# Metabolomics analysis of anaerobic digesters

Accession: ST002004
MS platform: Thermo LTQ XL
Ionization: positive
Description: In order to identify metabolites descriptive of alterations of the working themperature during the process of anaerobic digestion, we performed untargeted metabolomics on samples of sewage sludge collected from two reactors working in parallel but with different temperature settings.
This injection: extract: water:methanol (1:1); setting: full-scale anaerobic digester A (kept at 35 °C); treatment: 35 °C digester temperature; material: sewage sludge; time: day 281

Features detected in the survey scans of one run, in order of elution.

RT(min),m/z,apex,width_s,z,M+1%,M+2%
10.66,186.974,4.0e4,25,-,-,-
10.66,61.310,2.4e4,27,-,-,-
10.66,187.014,2.2e4,7,-,-,-
10.66,64.021,1.7e4,11,-,-,-
10.66,187.022,1.6e4,8,-,-,-
10.68,104.986,6.6e4,9,-,-,-
10.69,434.008,1.6e5,23,1,20,-
10.69,166.016,6.7e4,10,-,-,-
10.69,105.016,2.7e4,15,-,-,-
10.69,120.519,1.7e4,9,-,-,-
10.71,331.081,6.3e4,10,-,-,-
10.71,165.016,5.3e4,5,-,-,-
10.71,262.982,4.4e4,10,-,-,-
10.71,204.967,2.3e4,14,-,-,-
10.71,164.029,2.1e4,8,-,-,-
10.71,194.691,2.0e4,71,-,-,-
10.71,104.743,1.7e4,9,-,-,-
10.72,269.004,1.5e5,17,-,-,-
10.72,269.011,6.4e4,23,-,-,-
10.72,246.951,3.9e4,15,-,-,-
10.73,269.006,1.3e5,11,-,-,-
10.73,82.026,1.1e5,43,-,-,-
10.73,187.003,9.4e4,11,-,-,-
10.73,268.988,7.1e4,18,-,-,-
10.73,186.958,5.2e4,20,-,-,-
10.73,187.032,5.1e4,16,-,-,-
10.73,325.073,4.0e4,24,-,-,-
10.73,658.091,3.4e4,27,-,-,-
10.73,269.062,3.4e4,19,-,-,-
10.73,517.012,3.2e4,14,-,-,-
10.73,66.149,2.2e4,65,-,-,-
10.75,597.010,3.2e5,24,-,-,-
10.75,104.976,1.3e5,3,-,-,-
10.75,105.007,1.1e5,7,-,-,-
10.75,105.023,1.0e5,8,-,-,-
10.75,271.002,9.1e4,23,-,-,-
10.75,186.977,3.9e4,23,-,-,-
10.75,543.981,3.0e4,7,-,-,-
10.75,490.963,2.8e4,43,-,-,-
10.75,530.981,1.6e4,10,-,-,-
10.75,283.048,1.5e4,7,-,-,-
10.76,186.987,1.1e5,14,-,-,-
10.76,268.984,6.7e4,7,-,-,-
10.76,351.009,5.8e4,7,-,-,-
10.76,187.069,4.4e4,36,-,-,-
10.76,448.978,4.1e4,23,-,-,-
10.76,81.988,2.0e4,7,-,-,-
10.78,186.921,4.4e4,36,-,-,-
10.78,435.009,3.1e4,25,-,-,-
10.79,188.999,1.0e5,32,-,-,-
10.79,351.011,3.9e4,13,-,-,-
10.79,269.016,3.0e4,12,-,-,-
10.79,93.809,1.8e4,17,-,-,-
10.79,134.018,1.7e4,9,-,-,-
10.79,105.242,1.5e4,19,-,-,-
10.81,679.015,1.5e5,21,1,25,-
10.81,268.986,5.5e4,8,-,-,-
10.81,332.074,4.7e4,32,-,-,-
10.81,268.870,2.7e4,31,-,-,-
10.82,598.013,5.8e4,18,-,-,-
10.82,761.017,5.4e4,9,-,-,-
10.82,350.995,4.9e4,10,-,-,-
10.82,268.983,4.6e4,7,-,-,-
10.82,269.018,2.7e4,21,-,-,-
10.82,254.983,2.5e4,20,-,-,-
10.84,104.977,1.1e5,15,-,-,-
10.84,105.008,9.9e4,4,-,-,-
10.84,269.013,5.4e4,26,-,-,-
10.84,269.126,3.0e4,39,-,-,-
10.85,64.030,3.5e4,32,-,-,-
10.85,51.115,1.6e4,5,-,-,-
10.88,186.969,2.1e4,5,-,-,-
10.89,164.920,1.4e5,3,-,-,-
10.89,80.948,1.1e5,16,-,-,-
10.89,268.981,4.7e4,32,-,-,-
10.89,65.012,3.4e4,26,-,-,-
10.89,310.099,3.1e4,40,-,-,-
10.89,164.029,2.4e4,12,-,-,-
10.89,585.974,1.9e4,10,-,-,-
10.91,308.089,2.1e4,10,-,-,-
10.91,391.103,1.9e4,8,-,-,-
10.92,328.926,1.1e5,13,-,-,-
10.92,186.986,5.6e4,10,-,-,-
10.94,142.938,2.4e5,10,-,-,-
10.94,164.920,2.1e5,8,-,-,-
10.94,246.923,1.5e5,11,-,-,-
10.94,492.932,4.4e4,13,-,-,-
10.94,574.936,3.2e4,10,-,-,-
10.94,308.103,2.2e4,16,-,-,-
10.94,543.982,2.0e4,8,-,-,-
10.97,410.929,5.6e4,12,-,-,-
10.97,187.012,2.3e4,10,-,-,-
10.98,326.068,5.2e4,12,-,-,-
10.98,419.277,3.2e4,13,-,-,-
10.98,134.117,1.6e4,4,-,-,-
10.99,285.975,1.7e4,10,-,-,-
11.01,258.131,8.3e4,10,-,-,-
11.01,374.963,3.1e4,29,-,-,-
11.02,146.018,3.4e5,19,-,-,-
11.02,80.948,1.2e5,3,-,-,-
11.02,269.007,7.3e4,9,-,-,-
11.02,81.987,2.0e4,7,-,-,-
11.02,254.983,1.8e4,11,-,-,-
11.04,292.959,4.9e4,13,-,-,-
11.04,308.089,3.4e4,7,-,-,-
11.04,330.060,1.8e4,10,-,-,-
11.05,244.954,1.1e5,59,-,-,-
11.05,287.116,7.3e4,6,-,-,-
11.05,351.010,2.3e4,7,-,-,-
11.05,453.083,2.3e4,8,-,-,-
11.05,392.095,2.1e4,24,-,-,-
11.07,105.000,4.4e4,19,-,-,-
11.07,61.310,2.3e4,29,-,-,-
11.07,187.009,2.2e4,5,-,-,-
11.07,140.001,1.9e4,6,-,-,-
11.07,105.242,1.5e4,10,-,-,-
11.10,62.060,2.6e4,26,-,-,-
11.11,328.954,1.7e4,5,-,-,-
11.13,594.207,4.9e4,5,-,-,-
11.13,268.097,2.1e4,6,-,-,-
11.14,494.083,1.1e5,65,-,-,-
11.14,325.073,3.7e4,5,-,-,-
11.15,428.054,1.9e4,7,-,-,-
11.15,93.809,1.8e4,24,-,-,-
11.15,311.095,1.4e4,17,-,-,-
11.17,412.081,2.4e5,71,1,11,-
11.17,326.957,3.5e4,17,-,-,-
11.18,287.116,9.2e4,6,-,-,-
11.18,308.102,5.2e4,7,-,-,-
11.18,82.945,4.8e4,10,-,-,-
11.18,64.001,3.0e4,40,-,-,-
11.18,458.635,1.7e4,5,-,-,-
11.20,128.953,5.0e4,25,-,-,-
11.20,64.030,3.0e4,44,-,-,-
11.20,453.136,2.7e4,9,2,67,-
11.20,410.931,2.1e4,10,-,-,-
11.20,507.328,1.8e4,10,-,-,-
11.20,99.360,1.3e4,9,-,-,-
11.21,594.201,3.1e4,20,-,-,-
11.21,330.062,2.5e4,8,-,-,-
11.23,344.984,9.1e4,67,-,-,-
11.23,246.951,3.8e4,41,-,-,-
11.23,451.150,2.8e4,12,-,-,-
11.23,164.947,2.1e4,16,-,-,-
11.23,254.983,1.7e4,10,-,-,-
11.23,371.080,1.3e4,10,-,-,-
11.24,432.981,2.0e4,10,-,-,-
11.26,162.950,5.3e4,42,-,-,-
11.26,62.981,3.2e4,27,-,-,-
11.26,187.032,1.9e4,18,-,-,-
11.26,444.626,1.5e4,7,-,-,-
11.26,120.102,1.2e4,11,-,-,-
11.27,529.079,1.5e4,5,-,-,-
11.27,288.117,1.5e4,15,-,-,-
11.28,186.999,1.1e5,24,-,-,-
11.28,242.284,3.1e4,23,-,-,-
11.28,173.788,2.1e4,56,-,-,-
11.30,463.626,3.8e4,20,-,-,-
11.30,426.987,3.5e4,40,-,-,-
11.30,410.957,1.7e4,15,-,-,-
11.31,287.116,1.2e5,10,-,-,-
11.31,576.086,4.5e4,43,-,-,-
11.31,524.622,1.7e4,11,-,-,-
11.31,447.076,1.5e4,4,-,-,-
11.31,269.126,1.2e4,3,-,-,-
11.33,80.948,1.4e5,38,-,-,-
11.33,328.927,1.8e4,10,-,-,-
11.34,104.990,2.9e5,10,-,-,-
11.34,186.991,1.1e5,9,-,-,-
11.34,187.000,8.9e4,4,-,-,-
11.34,226.988,6.3e4,39,-,-,-
11.34,268.991,6.0e4,8,-,-,-
11.34,308.088,4.1e4,17,-,-,-
11.34,74.096,3.0e4,35,-,-,-
11.34,165.010,2.0e4,13,-,-,-
11.34,286.105,1.8e4,9,-,-,-
11.36,428.057,1.8e4,5,-,-,-
11.37,331.081,5.3e4,37,-,-,-
11.37,161.092,1.4e4,6,-,-,-
11.39,60.044,3.3e5,32,-,-,-
11.39,286.970,3.3e4,39,-,-,-
11.39,198.185,2.4e4,9,-,-,-
11.40,82.026,6.6e4,9,-,-,-
11.40,268.992,3.8e4,8,-,-,-
11.40,447.076,1.2e4,5,-,-,-
11.42,389.213,1.0e4,8,-,-,-
11.43,88.075,6.5e4,43,-,-,-
11.43,186.975,2.2e4,11,-,-,-
11.43,268.977,1.9e4,8,-,-,-
11.45,287.116,1.2e5,7,1,10,-
11.45,130.159,2.0e4,4,-,-,-
11.45,204.141,1.2e4,4,-,-,-
11.46,186.992,1.2e5,9,-,-,-
11.46,120.964,3.7e4,10,-,-,-
11.46,344.167,2.3e4,38,-,-,-
11.46,120.964,1.9e4,10,-,-,-
11.47,96.921,2.5e4,18,-,-,-
11.47,451.616,1.3e4,7,-,-,-
11.49,204.967,3.9e4,16,-,-,-
11.49,453.083,2.2e4,34,-,-,-
11.49,286.107,2.2e4,14,-,-,-
11.49,120.968,2.0e4,7,-,-,-
11.49,121.974,2.0e4,27,-,-,-
11.49,451.650,1.6e4,7,-,-,-
11.49,106.971,1.5e4,8,-,-,-
11.49,269.102,1.2e4,6,-,-,-
11.50,165.109,2.6e4,27,-,-,-
11.50,289.113,1.4e4,9,-,-,-
11.52,326.067,5.2e4,13,-,-,-
11.52,495.086,2.2e4,24,-,-,-
11.52,532.611,1.1e4,3,-,-,-
11.53,311.095,1.5e4,11,-,-,-
11.55,262.981,9.8e4,118,-,-,-
11.56,366.975,1.5e5,49,-,-,-
11.56,82.945,2.8e4,32,-,-,-
11.56,106.971,2.4e4,36,-,-,-
11.56,414.077,2.1e4,20,-,-,-
11.58,615.184,3.5e4,22,-,-,-
11.58,104.999,1.9e4,48,-,-,-
11.58,65.012,1.8e4,24,-,-,-
11.58,368.973,1.6e4,9,-,-,-
11.59,448.978,4.8e4,61,-,-,-
11.59,451.647,2.3e4,12,-,-,-
11.59,530.981,2.3e4,25,-,-,-
11.59,371.079,1.8e4,24,-,-,-
11.59,262.925,1.6e4,16,-,-,-
11.59,523.301,1.3e4,10,-,-,-
11.59,99.360,1.1e4,12,-,-,-
11.61,330.062,2.0e4,21,-,-,-
11.62,105.042,3.2e5,24,-,-,-
11.62,88.075,6.7e4,12,-,-,-
11.62,148.060,3.1e4,11,-,-,-
11.63,308.087,3.3e4,20,-,-,-
11.63,471.612,2.2e4,21,-,-,-
11.63,268.102,2.1e4,23,-,-,-
11.63,451.615,2.0e4,15,-,-,-
11.63,289.113,1.7e4,11,-,-,-
11.65,390.099,2.2e5,87,1,13,-
11.65,82.026,5.7e4,15,-,-,-
11.65,510.057,3.0e4,17,-,-,-
11.65,382.949,2.3e4,24,-,-,-
11.65,216.063,1.7e4,10,-,-,-
11.65,508.990,1.5e4,19,-,-,-
11.65,80.993,1.5e4,15,-,-,-
11.65,308.933,1.4e4,9,-,-,-
11.65,484.620,1.2e4,7,-,-,-
11.65,62.060,1.1e4,9,-,-,-
11.66,310.092,1.7e5,90,-,-,-
11.66,180.987,6.6e4,25,-,-,-
11.66,594.204,4.2e4,17,-,-,-
11.66,452.634,4.2e4,28,-,-,-
11.66,260.927,3.4e4,21,-,-,-
11.66,310.099,3.2e4,25,-,-,-
11.66,242.962,2.0e4,17,-,-,-
11.66,347.055,1.6e4,6,-,-,-
11.68,326.067,7.5e4,17,-,-,-
11.68,595.197,3.5e4,10,-,-,-
11.68,597.172,2.9e4,52,-,-,-
11.68,285.975,2.8e4,32,-,-,-
11.68,218.033,1.5e4,6,-,-,-
11.68,367.978,1.4e4,11,-,-,-
11.68,299.044,1.4e4,6,-,-,-
11.69,300.946,6.1e4,42,-,-,-
11.69,426.988,2.9e4,23,-,-,-
11.69,144.927,2.2e4,24,-,-,-
11.69,362.025,1.5e4,10,-,-,-
11.69,435.250,1.4e4,47,-,-,-
11.71,346.051,1.0e5,38,-,-,-
11.71,491.608,2.2e4,9,-,-,-
11.72,309.099,2.7e5,120,-,-,-
11.72,80.948,8.1e4,7,-,-,-
11.72,268.097,3.8e4,9,-,-,-
11.72,308.088,3.3e4,24,-,-,-
11.72,187.000,2.8e4,9,-,-,-
11.72,388.036,1.3e4,16,-,-,-
11.74,186.999,7.4e4,9,-,-,-
11.74,406.073,6.2e4,25,-,-,-
11.74,81.987,6.1e4,92,-,-,-
11.74,120.968,5.9e4,4,-,-,-
11.74,483.622,3.2e4,27,2,37,-
11.74,460.622,1.9e4,12,-,-,-
11.74,164.112,1.8e4,9,-,-,-
11.75,288.117,2.4e4,44,-,-,-
11.75,443.628,1.9e4,27,-,-,-
11.75,464.127,1.3e4,9,-,-,-
11.77,82.026,4.3e4,6,-,-,-
11.77,239.043,3.6e4,15,-,-,-
11.77,148.060,1.9e4,9,-,-,-
11.77,392.095,1.3e4,6,-,-,-
11.77,214.084,1.2e4,7,-,-,-
11.77,302.944,1.1e4,7,-,-,-
11.78,308.080,1.6e4,8,-,-,-
11.78,308.112,1.5e4,7,-,-,-
11.79,217.061,1.1e5,13,-,-,-
11.79,325.073,1.0e5,17,-,-,-
11.79,609.175,6.6e4,25,1,36,-
11.79,428.055,4.0e4,28,-,-,-
11.79,212.106,3.1e4,11,-,-,-
11.79,186.991,2.9e4,13,-,-,-
11.79,320.094,2.4e4,62,-,-,-
11.79,330.060,1.8e4,11,-,-,-
11.79,220.941,1.7e4,51,-,-,-
11.79,348.049,1.5e4,37,-,-,-
11.79,286.099,1.4e4,14,-,-,-
11.79,106.045,1.2e4,10,-,-,-
11.81,195.079,2.1e5,17,1,6,-
11.81,218.943,1.1e5,39,-,-,-
11.81,331.081,4.0e4,11,-,-,-
11.81,375.250,1.9e4,46,-,-,-
11.81,321.047,1.6e4,14,-,-,-
11.82,233.035,3.9e4,9,-,-,-
11.82,523.301,1.1e4,10,-,-,-
11.87,268.097,4.0e4,17,-,-,-
11.87,222.151,1.4e4,34,-,-,-
11.88,392.094,1.8e4,11,-,-,-
11.88,73.707,9.9e3,11,-,-,-
11.88,464.306,9.2e3,8,-,-,-
11.90,122.964,8.4e4,56,-,-,-
11.90,324.064,2.5e4,4,-,-,-
11.90,389.213,1.1e4,10,-,-,-
11.90,146.093,9.7e3,11,-,-,-
11.90,151.096,9.4e3,10,-,-,-
11.91,325.072,8.1e4,5,-,-,-
11.91,82.026,3.5e4,19,-,-,-
11.91,255.017,2.0e4,9,-,-,-
11.91,269.003,1.6e4,6,-,-,-
11.91,142.938,1.5e4,6,-,-,-
11.91,308.078,1.4e4,7,-,-,-
11.91,451.152,1.3e4,6,-,-,-
11.91,173.788,1.3e4,11,-,-,-
11.93,286.107,3.2e4,21,-,-,-
11.94,80.948,6.9e4,29,-,-,-
11.94,156.042,2.3e4,34,-,-,-
11.94,242.961,1.2e4,18,-,-,-
11.96,360.958,2.9e4,46,-,-,-
11.96,114.091,1.3e4,13,-,-,-
11.97,76.075,4.0e4,19,-,-,-
11.97,165.109,3.7e4,25,-,-,-
11.97,186.991,2.2e4,19,-,-,-
11.97,311.095,1.7e4,34,-,-,-
11.97,164.948,1.3e4,11,-,-,-
11.97,289.112,1.3e4,10,-,-,-
11.97,384.083,8.9e3,7,-,-,-
11.97,107.966,8.6e3,11,-,-,-
11.99,308.088,3.7e4,26,-,-,-
11.99,186.992,3.3e4,7,-,-,-
11.99,286.120,3.1e4,22,-,-,-
11.99,62.981,1.4e4,16,-,-,-
11.99,78.955,1.1e4,5,-,-,-
12.00,286.102,1.2e4,6,-,-,-
12.01,331.080,2.3e4,11,-,-,-
12.01,178.924,1.3e4,11,-,-,-
12.01,330.062,1.2e4,9,-,-,-
12.01,262.924,1.1e4,5,-,-,-
12.06,136.940,3.1e5,77,-,-,-
12.07,330.060,1.3e4,12,-,-,-
12.09,286.120,4.3e4,32,-,-,-
12.09,268.103,2.7e4,6,-,-,-
12.09,112.895,2.5e4,4,-,-,-
12.09,104.976,1.7e4,20,-,-,-
12.09,362.025,1.4e4,36,-,-,-
12.09,148.060,8.2e3,9,-,-,-
12.10,62.981,1.4e4,10,-,-,-
12.10,347.031,1.3e4,14,-,-,-
12.12,98.918,1.4e4,24,-,-,-
12.12,77.071,9.9e3,6,-,-,-
12.13,268.099,2.6e4,4,-,-,-
12.13,289.113,1.9e4,10,-,-,-
12.13,286.127,1.6e4,8,-,-,-
12.15,105.007,1.5e4,31,-,-,-
12.15,269.101,1.3e4,27,-,-,-
12.15,392.094,1.1e4,8,-,-,-
12.15,76.503,1.0e4,18,-,-,-
12.16,120.963,1.8e4,15,-,-,-
12.18,146.093,1.6e4,17,-,-,-
12.18,78.955,1.5e4,15,-,-,-
12.18,510.056,1.1e4,5,-,-,-
12.19,82.026,3.5e4,22,-,-,-
12.21,96.921,4.4e4,47,-,-,-
12.21,265.111,2.1e4,16,-,-,-
12.21,413.083,8.9e3,6,-,-,-
12.22,345.169,1.8e4,11,-,-,-
12.24,325.073,8.9e4,19,-,-,-
12.24,268.097,3.8e4,6,-,-,-
12.24,286.108,3.2e4,11,-,-,-
12.24,164.106,2.0e4,19,-,-,-
12.24,311.094,1.7e4,4,-,-,-
12.24,289.112,1.4e4,16,-,-,-
12.24,151.096,1.1e4,6,-,-,-
12.24,384.025,1.0e4,17,-,-,-
12.25,65.012,1.6e4,17,-,-,-
12.25,426.988,1.6e4,11,-,-,-
12.25,77.070,1.1e4,7,-,-,-
12.25,194.692,9.7e3,58,-,-,-
12.25,330.058,8.7e3,6,-,-,-
12.25,156.042,8.3e3,10,-,-,-
12.26,81.988,5.1e4,6,-,-,-
12.26,138.938,3.7e4,51,-,-,-
12.26,166.016,1.4e4,11,-,-,-
12.26,122.945,1.2e4,11,-,-,-
